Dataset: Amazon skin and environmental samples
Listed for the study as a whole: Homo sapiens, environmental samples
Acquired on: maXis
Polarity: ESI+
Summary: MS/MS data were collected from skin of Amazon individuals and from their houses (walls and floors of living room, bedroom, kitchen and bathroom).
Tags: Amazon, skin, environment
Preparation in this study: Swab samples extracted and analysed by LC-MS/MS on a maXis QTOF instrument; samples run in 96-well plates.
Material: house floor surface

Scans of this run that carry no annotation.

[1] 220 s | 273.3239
**s [over 33%]** 237.283, 238.282, 255.301, 273.320
**m [8 to 33%]** 137.168, 169.176, 188.219, 233.770, 256.292, 257.274

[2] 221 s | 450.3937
**s [over 33%]** 89.083, 133.121, 177.159, 221.196
**m [8 to 33%]** 102.095, 124.114, 155.139, 199.178, 243.214, 267.229

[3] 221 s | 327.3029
**s [over 33%]** 93.094, 99.069, 107.115, 123.114, 125.128, 143.147, 291.273, 309.286, 325.245, 327.303

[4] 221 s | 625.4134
**s [over 33%]** 181.098
**m [8 to 33%]** 182.100, 265.212, 343.194
**w [up to 8%]** 137.098, 199.112, 247.199, 266.217, 325.175, 326.177

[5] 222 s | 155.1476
**s [over 33%]** 109.130
**m [8 to 33%]** 83.106, 85.085, 91.083, 95.113, 119.115, 127.146, 155.147
**w [up to 8%]** 111.149, 137.134

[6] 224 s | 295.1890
**s [over 33%]** 121.039, 123.080, 141.091, 165.092, 167.143, 211.134, 237.153, 277.154, 277.184, 295.187

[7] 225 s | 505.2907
**s [over 33%]** 89.058, 133.086, 177.112
**m [8 to 33%]** 166.090, 188.103, 210.115, 221.135, 232.130, 254.142, 505.289

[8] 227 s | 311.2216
**s [over 33%]** 99.046, 109.065, 135.080, 167.143, 211.166, 275.199, 292.199, 293.212, 295.191, 311.217

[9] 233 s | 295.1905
**s [over 33%]** 85.065, 127.111, 139.076, 149.130, 157.099, 183.102, 201.135, 259.168, 279.197, 295.187

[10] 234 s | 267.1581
**s [over 33%]** 267.157
**m [8 to 33%]** 105.069, 107.085, 137.096, 153.092, 189.129, 220.138, 223.138, 249.106, 249.148

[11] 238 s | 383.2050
**s [over 33%]** 99.043, 123.039, 367.272, 381.222, 383.205
**m [8 to 33%]** 147.078, 201.125, 209.115, 290.210, 381.188

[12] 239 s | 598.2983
**s [over 33%]** 184.073, 598.296
**m [8 to 33%]** 185.077, 253.185, 596.347
**w [up to 8%]** 104.107, 181.052, 243.112, 595.314, 595.347

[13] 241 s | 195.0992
**s [over 33%]** 195.102
**m [8 to 33%]** 91.053, 93.071, 116.003, 117.074, 121.066, 140.094, 153.083, 162.072, 177.126

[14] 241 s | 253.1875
**s [over 33%]** 190.155, 253.190
**m [8 to 33%]** 93.077, 138.130, 147.120, 193.121, 217.157, 235.139, 235.168, 237.153

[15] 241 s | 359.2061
**s [over 33%]** 111.080, 123.083, 125.098, 174.130, 203.107, 322.214, 339.209, 343.165, 357.267, 359.201

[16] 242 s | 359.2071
**s [over 33%]** 75.049, 99.045, 121.101, 153.090, 155.107, 157.049, 167.107, 189.114, 325.200, 357.263

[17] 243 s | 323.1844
**s [over 33%]** 323.182
**m [8 to 33%]** 95.085, 119.088, 141.089, 159.117, 289.182, 305.175, 306.209, 307.192, 321.169

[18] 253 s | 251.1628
**s [over 33%]** 251.162
**m [8 to 33%]** 135.081, 233.153
**w [up to 8%]** 109.042, 164.108, 169.124, 171.108, 191.073, 215.166, 235.129

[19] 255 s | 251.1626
**s [over 33%]** 251.162
**m [8 to 33%]** 99.046, 99.083, 155.107, 157.102, 166.123, 215.105, 233.159, 234.121, 235.137

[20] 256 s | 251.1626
**s [over 33%]** 251.161
**m [8 to 33%]** 95.084, 107.082, 125.091, 163.118, 175.109, 189.091, 191.157, 233.151, 234.152

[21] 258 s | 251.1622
**s [over 33%]** 233.154, 251.162
**m [8 to 33%]** 143.110, 145.097, 148.080, 151.111, 161.071, 169.127, 235.133, 235.174

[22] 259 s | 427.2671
**s [over 33%]** 427.267
**m [8 to 33%]** 99.045, 125.096, 149.097, 155.107, 389.223, 425.251
**w [up to 8%]** 107.085, 167.099, 391.244

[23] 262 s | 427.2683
**s [over 33%]** 107.085, 109.065, 117.093, 209.116, 427.265
**m [8 to 33%]** 83.047, 141.095, 159.114, 223.133, 425.245

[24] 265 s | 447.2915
**s [over 33%]** 447.292
**m [8 to 33%]** 445.245
**w [up to 8%]** 97.103, 124.083, 227.128, 245.141, 413.221, 413.260, 431.260, 432.267

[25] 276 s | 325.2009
**s [over 33%]** 125.096, 137.097, 151.078, 171.104, 289.179, 291.157, 291.197, 307.190, 309.207, 325.198

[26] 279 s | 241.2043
**s [over 33%]** 241.203
**m [8 to 33%]** 99.080, 124.116, 125.096, 135.117, 149.132, 207.135, 223.096, 223.166, 225.146

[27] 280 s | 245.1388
**s [over 33%]** 171.103, 172.096, 189.111, 216.106, 226.186, 245.141
**m [8 to 33%]** 93.072, 125.095, 213.141, 227.125

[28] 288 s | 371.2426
**s [over 33%]** 255.160, 353.229, 355.243, 371.239
**m [8 to 33%]** 99.079, 109.101, 183.135, 211.132, 293.213, 337.243

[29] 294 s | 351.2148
**s [over 33%]** 155.142, 349.198, 351.215
**m [8 to 33%]** 95.086, 125.062, 137.098, 151.103, 215.181, 333.206, 333.301

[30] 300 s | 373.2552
**s [over 33%]** 373.256
**m [8 to 33%]** 109.067, 151.115, 167.106, 167.145, 338.255, 353.271, 355.260, 371.181, 371.238
